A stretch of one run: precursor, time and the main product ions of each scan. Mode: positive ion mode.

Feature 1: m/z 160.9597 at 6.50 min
Mass, rel. int.
107.9560, 51
114.0916, 42
117.9540, 226
118.9589, 64
119.9627, 27
127.9479, 31
133.9712, 33
137.9669, 67
142.9507, 105
149.9489, 28
150.9473, 34
158.9788, 46
160.9631, 999

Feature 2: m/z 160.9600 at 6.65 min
Mass, rel. int.
83.9255, 61
117.9551, 252
127.9515, 44
132.9661, 51
142.9486, 137
160.9605, 999

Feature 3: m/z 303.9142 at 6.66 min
Mass, rel. int.
145.0452, 213
192.8916, 193
201.8957, 246
209.8741, 226
216.8810, 166
234.8941, 759
235.8956, 300
236.9083, 413
252.9081, 173
253.9065, 393
254.8996, 306
261.9078, 253
262.8864, 420
270.9188, 173
280.8974, 999
282.8972, 340
298.9034, 253
299.9105, 246

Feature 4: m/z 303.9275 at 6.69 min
Mass, rel. int.
194.8812, 195
201.8799, 152
209.8926, 244
219.8960, 147
226.8764, 163
233.8603, 174
234.9016, 190
243.1937, 179
250.8923, 174
252.8882, 228
262.8889, 559
268.9049, 168
278.9036, 157
280.8963, 999
281.0538, 185
281.9009, 554
282.8934, 662
298.9080, 304

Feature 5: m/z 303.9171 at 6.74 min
Mass, rel. int.
92.9706, 265
191.8865, 359
192.8959, 312
216.8889, 281
232.8796, 234
234.8951, 718
235.8574, 265
236.9039, 375
252.9051, 780
254.8979, 250
262.8869, 999
280.8966, 999
281.9040, 523
282.8669, 382
282.8978, 773
298.8919, 359
298.9233, 492
300.9097, 258

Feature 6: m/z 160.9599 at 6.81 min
Mass, rel. int.
76.0343, 84
117.9528, 185
119.9530, 67
127.9393, 54
135.9843, 57
142.9560, 330
143.9563, 77
160.9614, 999

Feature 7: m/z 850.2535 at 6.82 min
Mass, rel. int.
223.0623, 256
225.0433, 116
281.0506, 132
297.0808, 187
299.0618, 207
355.0693, 675
356.0703, 190
357.0674, 221
359.0277, 150
371.1003, 999
372.1016, 305
373.0977, 250
429.0912, 275
445.1195, 356
446.1292, 117
447.1188, 159
519.1398, 120
850.2474, 118

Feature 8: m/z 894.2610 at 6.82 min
Mass, rel. int.
207.0320, 125
223.0626, 244
239.0948, 215
281.0476, 109
299.0608, 376
355.0721, 999
356.0668, 396
357.0690, 351
359.0294, 341
371.1011, 725
372.1028, 238
373.0992, 258
429.0893, 411
430.0928, 122
445.1208, 296
446.1175, 240
447.1170, 164
503.1128, 250

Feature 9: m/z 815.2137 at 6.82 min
Mass, rel. int.
149.0402, 96
225.0381, 142
239.0942, 205
281.0483, 104
283.0445, 96
299.0629, 616
346.9709, 96
355.0687, 999
356.0733, 203
357.0685, 197
359.0276, 150
373.0810, 98
416.0331, 80
429.0789, 114
430.0806, 90
503.0989, 126
505.1061, 114
577.1395, 90

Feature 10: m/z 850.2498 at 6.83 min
Mass, rel. int.
223.0617, 191
225.0441, 143
281.0474, 110
285.0092, 116
299.0629, 248
355.0699, 924
356.0717, 102
357.0641, 190
359.0246, 104
361.0252, 89
371.1026, 999
372.0972, 372
373.0948, 205
429.0868, 250
445.1208, 519
446.1136, 130
503.1066, 133
850.2512, 147

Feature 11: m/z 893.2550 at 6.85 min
Mass, rel. int.
223.0613, 192
285.0085, 210
297.0770, 204
299.0634, 476
300.0630, 198
355.0712, 999
356.0704, 393
357.0625, 201
358.0726, 186
359.0273, 387
371.1017, 909
372.1047, 257
373.0841, 220
429.0869, 383
430.0877, 272
445.1286, 319
446.1165, 325
503.1139, 244

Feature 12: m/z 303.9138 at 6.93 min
Mass, rel. int.
191.8911, 142
207.0311, 108
209.8999, 170
218.8906, 135
219.8878, 284
234.8935, 343
250.8866, 278
252.9072, 118
262.0275, 118
262.8870, 302
263.8981, 184
264.8889, 146
270.9175, 125
278.9047, 187
278.9492, 125
280.9019, 999
281.8980, 128
282.8990, 260

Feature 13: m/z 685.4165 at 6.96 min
Mass, rel. int.
182.0750, 79
233.0082, 79
337.1075, 142
387.2736, 86
414.2145, 89
457.1818, 86
513.2474, 311
569.3145, 377
570.3212, 142
571.3281, 126
625.3818, 999
625.4601, 116
625.4824, 112
626.3845, 655
626.4254, 129
627.3828, 119
646.1020, 89
647.3751, 109

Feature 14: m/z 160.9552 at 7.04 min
Mass, rel. int.
116.9714, 290
117.9552, 999
118.9538, 215
119.9569, 440
142.9559, 204
150.9637, 279
150.9784, 344

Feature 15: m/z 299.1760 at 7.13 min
Mass, rel. int.
89.0589, 265
133.0835, 343
134.0874, 312
151.0921, 562
152.0970, 359
153.0683, 343
172.9891, 328
177.1088, 281
202.1606, 359
212.9828, 328
241.1978, 281
243.9858, 453
250.9109, 312
276.0341, 437
277.8986, 359
283.1767, 999

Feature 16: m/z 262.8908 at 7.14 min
Mass, rel. int.
197.9632, 22
204.8801, 28
209.9219, 22
216.8850, 21
218.8908, 25
235.8919, 32
236.9073, 27
237.8984, 23
244.8900, 21
246.8823, 23
250.8871, 23
254.8971, 35
256.8823, 42
261.1302, 999
262.8891, 20

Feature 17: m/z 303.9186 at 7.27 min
Mass, rel. int.
74.9550, 145
185.0905, 165
191.8793, 179
207.8805, 209
210.8745, 131
234.8982, 611
236.8905, 238
236.9214, 165
237.9059, 296
252.9074, 398
262.8948, 267
263.8886, 209
264.8824, 194
270.9081, 184
280.9012, 999
281.8968, 369
283.8941, 359
298.9100, 490

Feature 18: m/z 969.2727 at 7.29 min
Mass, rel. int.
267.0025, 128
281.0506, 168
286.0128, 194
299.0640, 180
355.0683, 999
356.0680, 381
357.0625, 118
359.0256, 260
371.1024, 426
372.1032, 178
373.0942, 213
429.0898, 705
430.0887, 369
431.0858, 251
445.1196, 358
889.2456, 135
949.2592, 142
950.2620, 133

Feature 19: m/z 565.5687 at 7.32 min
Mass, rel. int.
177.0513, 24
231.0719, 31
281.2831, 47
282.2790, 418
283.2806, 113
293.1705, 25
299.3081, 141
309.3282, 90
310.3090, 392
311.3106, 90
327.3385, 104
328.3391, 45
426.0177, 25
433.1338, 25
478.7028, 26
506.4109, 26
506.9878, 26
565.5709, 999

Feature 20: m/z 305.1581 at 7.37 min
Mass, rel. int.
152.0170, 69
205.8716, 58
213.8844, 49
216.8871, 76
220.9933, 84
234.8880, 69
234.9588, 58
240.8929, 58
250.8925, 54
252.9028, 122
262.8881, 142
263.8858, 102
264.8797, 58
280.8975, 211
281.9016, 51
282.8960, 145
298.9107, 104
305.1548, 999

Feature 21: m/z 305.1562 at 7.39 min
Mass, rel. int.
74.9541, 32
113.1289, 39
134.9727, 37
137.1055, 32
193.8826, 37
195.8948, 41
232.8883, 33
234.8979, 103
236.8944, 37
238.9120, 33
252.9023, 72
262.8906, 55
270.9395, 40
280.8996, 195
282.9025, 77
298.9138, 46
299.8740, 46
305.1575, 999

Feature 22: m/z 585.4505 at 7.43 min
Mass, rel. int.
139.1479, 99
167.1801, 66
181.0040, 70
190.8978, 77
223.0055, 81
232.9188, 70
238.9950, 77
282.9109, 84
302.2749, 77
322.8762, 73
354.8086, 95
383.0665, 88
383.9908, 88
397.1829, 95
483.7689, 70
541.0251, 88
557.9398, 70
585.4553, 999

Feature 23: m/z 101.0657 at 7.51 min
Mass, rel. int.
97.9945, 76
101.0660, 999

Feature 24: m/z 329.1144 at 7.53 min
Mass, rel. int.
150.0758, 58
184.8857, 69
216.8763, 65
218.8544, 118
235.8806, 84
238.8734, 76
244.8882, 62
253.8676, 60
271.0714, 213
282.8823, 146
284.8809, 100
286.8865, 82
299.0702, 339
300.0654, 84
304.9020, 67
314.0894, 279
315.0932, 118
329.1162, 999

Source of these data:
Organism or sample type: Homo sapiens
Instrument: maXis
Material: urine
Clinical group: healthy
Project: DrugMetabolism
Tags: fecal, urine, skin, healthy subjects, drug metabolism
